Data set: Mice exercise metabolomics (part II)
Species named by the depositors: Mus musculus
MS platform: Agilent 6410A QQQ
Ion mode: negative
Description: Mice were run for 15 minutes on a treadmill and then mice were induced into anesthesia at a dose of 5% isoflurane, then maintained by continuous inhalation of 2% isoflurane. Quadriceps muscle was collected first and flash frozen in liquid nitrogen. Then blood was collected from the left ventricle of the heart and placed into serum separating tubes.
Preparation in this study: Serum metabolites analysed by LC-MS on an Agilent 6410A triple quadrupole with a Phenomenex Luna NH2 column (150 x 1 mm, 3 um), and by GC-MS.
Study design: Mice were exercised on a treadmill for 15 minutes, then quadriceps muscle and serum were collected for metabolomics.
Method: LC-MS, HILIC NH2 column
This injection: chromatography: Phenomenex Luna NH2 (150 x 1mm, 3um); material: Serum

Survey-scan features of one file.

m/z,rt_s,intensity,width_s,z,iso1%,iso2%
433.333,796,1.5e3,11,-,-,-
452.814,796,1.4e3,24,-,-,-
228.933,797,5.8e3,32,-,-,-
458.827,797,2.0e3,25,-,-,-
200.891,798,2.9e3,36,-,-,-
270.943,798,1.4e3,23,-,-,-
92.930,799,2.8e3,65,-,-,-
283.265,799,2.0e3,25,-,-,-
412.819,799,1.9e3,19,-,-,-
458.831,799,1.8e3,12,-,-,-
404.808,799,1.5e3,25,-,-,-
334.897,800,2.6e3,22,-,-,-
198.965,800,1.9e3,11,-,-,-
402.810,800,1.6e3,21,-,-,-
294.905,801,5.0e3,27,-,-,-
288.892,801,2.1e3,14,-,-,-
410.823,802,2.8e3,28,-,-,-
162.962,802,2.0e3,33,-,-,-
182.926,802,1.7e3,35,-,-,-
180.929,803,4.6e3,34,-,-,-
116.969,803,3.1e3,72,-,-,-
298.844,803,1.4e3,15,-,-,-
175.045,805,6.3e3,146,-,-,-
258.850,805,3.0e3,35,-,-,-
306.855,807,2.7e3,25,-,-,-
266.017,809,1.3e3,7,-,-,-
538.421,810,2.6e3,29,-,-,-
245.116,810,1.8e3,7,-,-,-
134.899,810,1.6e3,47,-,-,-
198.964,811,1.4e3,33,-,-,-
150.057,813,2.0e3,17,-,-,-
194.049,815,5.8e3,16,-,-,-
247.044,818,2.1e3,32,-,-,-
255.051,819,2.8e3,16,1,23,-
320.834,819,1.3e3,12,-,-,-
302.868,820,1.4e3,13,-,-,-
286.002,821,5.4e3,18,1,22,-
204.968,821,1.5e3,8,-,-,-
255.235,822,4.1e3,114,-,-,-
233.070,823,1.3e3,14,-,-,-
426.797,824,1.4e3,39,-,-,-
368.837,825,1.8e3,36,-,-,-
260.024,827,2.1e3,11,-,-,-
283.264,828,2.3e3,14,-,-,-
181.010,828,1.7e3,16,-,-,-
198.897,830,3.0e3,34,-,-,-
180.933,833,2.5e3,12,-,-,-
322.830,833,1.6e3,40,-,-,-
489.356,833,1.5e3,24,-,-,-
278.846,834,1.7e3,9,-,-,-
254.862,834,1.4e3,41,-,-,-
302.867,835,1.8e3,57,-,-,-
157.125,835,1.6e3,47,-,-,-
253.050,835,1.5e3,10,-,-,-
468.378,836,2.6e3,23,-,-,-
378.792,836,1.4e3,24,-,-,-
384.815,837,1.4e3,13,-,-,-
262.874,838,4.2e3,66,-,-,-
326.853,838,2.0e3,9,-,-,-
244.907,840,2.4e3,58,-,-,-
264.873,840,1.4e3,7,-,-,-
320.834,841,2.2e3,60,-,-,-
511.402,841,2.1e3,18,-,-,-
154.944,841,1.7e3,14,-,-,-
180.939,842,2.1e3,6,-,-,-
247.047,843,1.6e3,30,-,-,-
485.383,844,1.6e3,12,-,-,-
439.344,847,2.3e3,29,1,26,24
461.325,847,1.5e3,27,-,-,-
435.255,847,1.5e3,11,-,-,-
535.400,848,1.7e3,30,1,38,-
256.860,848,1.6e3,11,-,-,-
296.088,849,1.6e3,10,-,-,-
481.354,849,1.4e3,29,-,-,-
274.106,850,3.1e3,10,-,-,-
172.958,852,2.6e3,79,-,-,-
457.237,852,2.6e3,12,1,30,-
214.871,852,1.9e3,29,-,-,-
465.359,853,4.0e3,27,1,35,-
425.364,853,4.0e3,17,1,35,8
207.071,854,3.5e3,89,1,19,-
239.080,854,1.6e3,8,-,-,-
433.240,857,6.0e3,11,1,25,-
483.370,857,2.4e3,17,-,-,-
409.240,857,2.3e3,13,-,-,-
214.869,857,2.1e3,32,-,-,-
334.813,857,1.7e3,21,-,-,-
196.909,858,2.0e3,14,-,-,-
272.830,858,1.9e3,40,-,-,-
338.806,858,1.8e3,59,-,-,-
449.359,859,1.7e3,30,-,-,-
517.390,860,2.9e3,29,1,45,-
280.623,860,1.6e3,13,2,36,-
216.865,860,1.3e3,62,-,-,-
463.344,861,2.4e3,64,1,32,-
239.085,861,2.0e3,15,-,-,-
264.870,861,1.5e3,70,-,-,-
196.904,863,2.2e3,43,-,-,-
157.124,863,1.6e3,50,-,-,-
421.335,863,1.5e3,22,1,40,-
116.970,864,2.2e3,14,-,-,-
280.845,866,2.1e3,25,-,-,-
318.841,866,1.9e3,42,-,-,-
336.810,867,2.6e3,84,-,-,-
326.852,867,2.4e3,78,-,-,-
212.879,867,1.9e3,10,-,-,-
283.266,867,1.8e3,98,1,25,-
260.882,868,3.1e3,88,-,-,-
437.331,869,1.7e3,33,1,36,-
222.891,869,1.6e3,6,-,-,-
278.848,871,4.7e3,40,-,-,-
132.939,871,2.1e3,31,-,-,-
354.777,871,1.7e3,27,-,-,-
449.362,871,1.5e3,13,-,-,-
310.875,871,1.4e3,6,-,-,-
214.872,872,2.4e3,58,-,-,-
400.787,872,2.1e3,75,-,-,-
198.901,873,1.8e3,10,-,-,-
391.287,876,3.5e3,14,1,25,-
198.903,877,1.7e3,40,-,-,-
116.967,878,2.4e3,14,-,-,-
212.877,878,2.1e3,49,-,-,-
458.751,878,1.3e3,22,-,-,-
140.014,879,2.5e3,10,-,-,-
172.954,879,2.3e3,9,-,-,-
318.845,879,1.8e3,26,-,-,-
188.905,880,1.7e3,51,-,-,-
489.357,881,2.0e3,29,-,-,-
278.849,882,5.0e3,52,-,-,-
238.867,882,1.5e3,10,-,-,-
967.002,884,1.8e3,137,-,-,-
270.838,884,1.6e3,48,-,-,-
244.907,885,1.5e3,19,-,-,-
276.856,886,3.2e3,63,-,-,-
416.762,886,1.9e3,38,-,-,-
290.800,886,1.4e3,77,-,-,-
114.982,887,1.8e3,30,-,-,-
352.783,888,3.2e3,67,-,-,-
370.756,888,1.6e3,19,-,-,-
418.758,888,1.4e3,56,-,-,-
334.815,889,2.7e3,55,-,-,-
60.995,889,1.8e3,61,-,-,-
310.795,889,1.7e3,16,-,-,-
108.904,889,1.4e3,45,-,-,-
172.956,890,2.7e3,23,1,15,-
116.967,890,2.5e3,47,-,-,-
432.738,890,1.4e3,16,-,-,-
156.916,891,1.6e3,15,-,-,-
304.778,892,1.3e3,50,-,-,-
358.801,893,2.3e3,53,-,-,-
354.780,893,1.9e3,74,-,-,-
59.016,894,6.4e3,109,-,-,-
156.992,894,2.7e3,70,-,-,-
132.941,895,3.0e3,55,-,-,-
342.827,895,2.8e3,73,-,-,-
270.844,895,1.6e3,8,-,-,-
196.917,895,1.5e3,14,-,-,-
228.850,895,1.4e3,39,-,-,-
94.983,895,1.3e3,13,-,-,-
410.743,896,1.6e3,58,-,-,-
180.954,897,1.9e3,13,-,-,-
254.626,898,5.5e3,11,-,-,-
222.888,898,2.3e3,45,-,-,-
238.865,898,2.0e3,28,-,-,-
198.906,898,1.3e3,13,-,-,-
490.694,898,1.3e3,36,-,-,-
114.928,899,1.4e3,56,-,-,-
225.068,900,5.2e3,9,2,20,-
350.788,900,1.9e3,59,-,-,-
510.255,900,1.8e3,13,1,49,-
426.719,900,1.4e3,29,-,-,-
296.820,901,2.4e3,65,-,-,-
255.127,901,1.6e3,13,-,-,-
474.722,901,1.5e3,67,-,-,-
230.845,902,1.9e3,65,-,-,-
292.829,902,1.7e3,48,-,-,-
351.166,902,1.7e3,10,-,-,-
154.921,903,5.3e3,42,-,-,-
294.823,903,4.6e3,63,-,-,-
286.809,903,1.6e3,58,-,-,-
1082.022,903,1.5e3,9,2,133,-
365.272,904,3.2e3,17,1,29,-
270.842,904,1.5e3,25,-,-,-
310.797,906,2.3e3,34,-,-,-
996.011,908,2.9e3,137,-,-,-
368.756,908,1.9e3,55,-,-,-
196.915,908,1.4e3,9,-,-,-
288.804,909,2.1e3,69,-,-,-
180.956,910,1.9e3,29,-,-,-
318.841,910,1.4e3,9,-,-,-
255.632,911,4.2e3,11,2,37,-
957.970,912,4.3e3,137,-,-,-
512.270,912,2.2e3,13,-,-,-
248.975,914,3.7e3,138,-,-,-
156.914,915,1.6e3,35,-,-,-
172.958,916,3.0e3,44,-,-,-
966.001,917,5.2e3,137,-,-,-
246.076,920,4.5e3,9,2,26,-
207.071,921,3.5e3,55,-,-,-
224.565,921,2.0e3,9,-,-,-
526.263,921,2.0e3,13,2,57,-
1053.536,922,2.4e3,10,1,68,25
157.124,922,1.4e3,29,-,-,-
943.999,922,1.3e3,10,2,119,-
199.971,923,1.8e3,6,-,-,-
203.067,923,1.3e3,4,-,-,-
956.976,924,2.8e3,137,-,-,-
222.889,925,1.6e3,13,-,-,-
154.945,926,2.4e3,4,-,-,-
249.033,927,1.6e3,10,-,-,-
487.285,927,1.5e3,19,-,-,-
489.276,928,1.3e3,9,-,-,-
464.940,929,3.2e3,6,-,-,-
262.622,929,1.9e3,7,-,-,-
283.262,929,1.8e3,18,-,-,-
255.234,930,3.8e3,34,-,-,-
313.236,930,3.6e3,5,-,-,-
245.115,930,3.0e3,5,-,-,-
312.878,930,3.0e3,7,-,-,-
134.897,930,1.9e3,15,-,-,-
231.098,930,1.5e3,4,-,-,-
417.207,930,1.4e3,6,-,-,-
518.012,931,3.8e3,6,-,-,-
311.664,931,3.0e3,8,-,-,-
253.024,931,2.9e3,8,-,-,-
339.247,931,2.4e3,5,-,-,-
258.063,931,2.0e3,5,-,-,-
312.169,931,2.0e3,6,-,-,-
574.974,931,1.7e3,7,-,-,-
871.011,931,1.7e3,11,-,-,-
605.028,931,1.4e3,5,-,-,-
849.032,932,5.3e3,9,1,26,-
825.051,932,4.6e3,8,-,-,-
886.987,932,4.1e3,11,1,34,-
532.985,932,3.9e3,10,-,-,-
517.011,932,3.4e3,8,-,-,-
864.004,932,3.1e3,9,-,-,-
863.000,932,2.9e3,10,-,-,-
216.073,932,2.0e3,5,-,-,-
409.052,932,1.7e3,6,-,-,-
257.074,932,1.6e3,5,-,-,-
408.049,932,1.3e3,8,-,-,-
901.955,932,1.3e3,7,-,-,-
826.051,933,6.0e3,8,-,-,-
545.089,933,4.5e3,8,1,33,-
1157.071,933,2.7e3,9,1,40,-
583.043,933,2.6e3,7,-,-,-
848.031,933,2.6e3,9,-,-,-
847.030,933,2.2e3,11,-,-,-
442.907,933,2.1e3,11,-,-,-
567.071,933,2.1e3,7,-,-,-
407.974,933,1.9e3,11,-,-,-
1179.049,933,1.9e3,11,-,-,-
255.156,933,1.9e3,7,-,-,-
1193.018,933,1.8e3,11,1,99,-
224.059,933,1.5e3,11,-,-,-
337.011,933,1.5e3,4,-,-,-
440.909,934,3.8e3,11,-,-,-
1195.024,934,3.3e3,11,1,50,30
448.975,934,2.7e3,11,-,-,-
884.986,934,2.4e3,11,1,77,-
443.148,934,2.4e3,8,-,-,-
354.999,934,2.3e3,11,-,-,-
1156.068,934,1.7e3,7,-,-,-
900.955,934,1.4e3,7,-,-,-
1155.062,934,1.3e3,6,-,-,-
484.943,935,5.4e3,11,-,-,-
257.173,935,2.7e3,5,-,-,-
227.126,935,2.1e3,8,-,-,-
166.010,935,1.4e3,9,-,-,-
370.974,936,3.0e3,9,-,-,-
426.934,936,2.6e3,14,-,-,-
168.972,936,2.1e3,11,-,-,-
1109.935,936,1.9e3,11,-,-,-
774.911,936,1.7e3,11,-,-,-
197.001,936,1.5e3,9,-,-,-
427.202,936,1.5e3,6,-,-,-
411.121,936,1.3e3,7,-,-,-
678.021,937,6.4e3,8,1,28,-
169.978,937,5.0e3,11,-,-,-
757.937,937,3.6e3,11,-,-,-
902.963,937,3.1e3,11,1,54,-
1029.020,937,2.9e3,10,-,-,-
991.068,937,2.5e3,9,-,-,-
332.027,937,2.5e3,9,-,-,-
402.954,937,2.5e3,11,-,-,-
229.142,937,2.3e3,7,-,-,-
729.968,937,2.1e3,11,-,-,-
241.142,937,2.1e3,6,-,-,-
865.514,937,2.1e3,9,2,110,-
1066.974,937,2.0e3,11,1,99,-
894.975,937,1.9e3,9,-,-,-
257.023,937,1.7e3,10,-,-,-
243.032,937,1.5e3,7,-,-,-
1130.914,937,1.4e3,11,-,-,-
188.059,937,1.3e3,7,-,-,-
322.992,937,1.3e3,10,-,-,-
285.037,938,4.7e3,14,-,-,-
1124.907,938,3.7e3,11,1,40,46
500.916,938,3.3e3,11,-,-,-
692.013,938,2.5e3,9,-,-,-
468.969,938,2.4e3,11,-,-,-
1092.958,938,2.3e3,11,-,-,-
471.229,938,2.3e3,6,-,-,-
824.054,938,2.2e3,9,2,76,-
527.006,938,1.9e3,9,-,-,-
780.951,938,1.8e3,11,-,-,-
535.494,938,1.7e3,11,-,-,-
455.233,938,1.7e3,11,-,-,-
631.219,938,1.6e3,5,-,-,-
1146.894,938,1.5e3,11,-,-,-
561.956,938,1.5e3,8,-,-,-
203.100,938,1.4e3,7,-,-,-
365.262,938,1.3e3,6,-,-,-
905.966,938,1.3e3,11,-,-,-
165.012,938,1.3e3,7,-,-,-
1070.978,939,6.5e3,11,1,45,-
772.908,939,4.7e3,11,-,-,-
1108.933,939,4.1e3,11,-,-,-
736.955,939,4.0e3,11,-,-,-
707.989,939,3.9e3,9,2,59,-
724.987,939,3.9e3,11,1,32,-
516.015,939,3.6e3,10,-,-,-
1087.953,939,3.4e3,10,1,67,-
1102.926,939,3.4e3,11,-,-,-
758.935,939,3.1e3,11,-,-,-
843.030,939,2.5e3,7,-,-,-
812.899,939,2.4e3,11,-,-,-
157.098,939,2.2e3,6,-,-,-
891.975,939,2.0e3,10,2,65,-
873.500,939,2.0e3,8,-,-,-
993.060,939,1.9e3,11,-,-,-
381.068,939,1.9e3,6,-,-,-
543.480,939,1.9e3,10,2,68,-
857.021,939,1.8e3,8,-,-,-
227.984,939,1.8e3,12,-,-,-
550.965,939,1.8e3,11,-,-,-
749.930,939,1.7e3,5,-,-,-
156.023,939,1.7e3,5,-,-,-
545.980,939,1.7e3,9,-,-,-
814.896,939,1.6e3,11,-,-,-
340.016,939,1.6e3,10,-,-,-
798.923,939,1.6e3,10,-,-,-
211.004,939,1.6e3,14,-,-,-
855.018,939,1.5e3,9,-,-,-
903.465,939,1.5e3,8,2,111,-
876.500,939,1.4e3,7,-,-,-
921.941,939,1.3e3,8,-,-,-
670.034,940,6.4e3,9,1,32,16
990.069,940,6.2e3,10,-,-,-
683.027,940,6.2e3,10,-,-,-
293.085,940,5.2e3,9,-,-,-
726.969,940,3.9e3,9,2,46,-
255.230,940,3.8e3,9,-,-,-
1051.000,940,3.3e3,10,-,-,-
796.925,940,2.7e3,9,-,-,-
1019.034,940,2.6e3,7,-,-,-
974.091,940,2.5e3,5,1,65,-
241.048,940,2.4e3,12,-,-,-
514.009,940,2.4e3,7,-,-,-
719.476,940,2.4e3,11,-,-,-
700.504,940,2.2e3,9,-,-,-
1035.022,940,2.1e3,9,-,-,-
1041.009,940,2.0e3,7,-,-,-
846.535,940,1.9e3,8,-,-,-
348.001,940,1.7e3,8,-,-,-
835.545,940,1.7e3,8,2,61,-
1049.499,940,1.6e3,9,-,-,-
745.945,940,1.6e3,10,-,-,-
1030.520,940,1.5e3,8,-,-,-
1000.052,940,1.5e3,6,-,-,-
1104.928,940,1.3e3,10,1,88,70
1015.040,940,1.3e3,10,-,-,-
1032.007,940,1.3e3,10,-,-,-
704.007,947,5.6e3,32,-,-,-
207.070,947,2.8e3,39,-,-,-
700.503,947,2.7e3,28,-,-,-
269.055,947,1.9e3,29,-,-,-
125.992,947,1.7e3,32,-,-,-
905.971,947,1.6e3,22,-,-,-
1060.491,947,1.5e3,28,2,102,-
849.037,947,1.4e3,11,-,-,-
666.052,948,5.3e3,23,-,-,-
995.070,948,5.1e3,22,-,-,-
662.049,948,4.8e3,29,-,-,-
408.965,948,4.0e3,39,-,-,-
978.943,948,3.4e3,41,-,-,-
516.015,948,3.3e3,28,1,42,-
685.020,948,3.1e3,30,-,-,-
805.963,948,3.1e3,59,-,-,-
681.525,948,3.0e3,23,-,-,-
996.030,948,3.0e3,7,-,-,-
997.061,948,2.5e3,22,-,-,-
1017.045,948,2.4e3,19,1,54,-
692.014,948,2.4e3,25,2,76,-
157.111,948,2.3e3,18,-,-,-
340.015,948,2.1e3,28,-,-,-
876.503,948,1.9e3,27,-,-,-
1015.040,948,1.8e3,30,-,-,-
1022.034,948,1.7e3,22,1,70,-
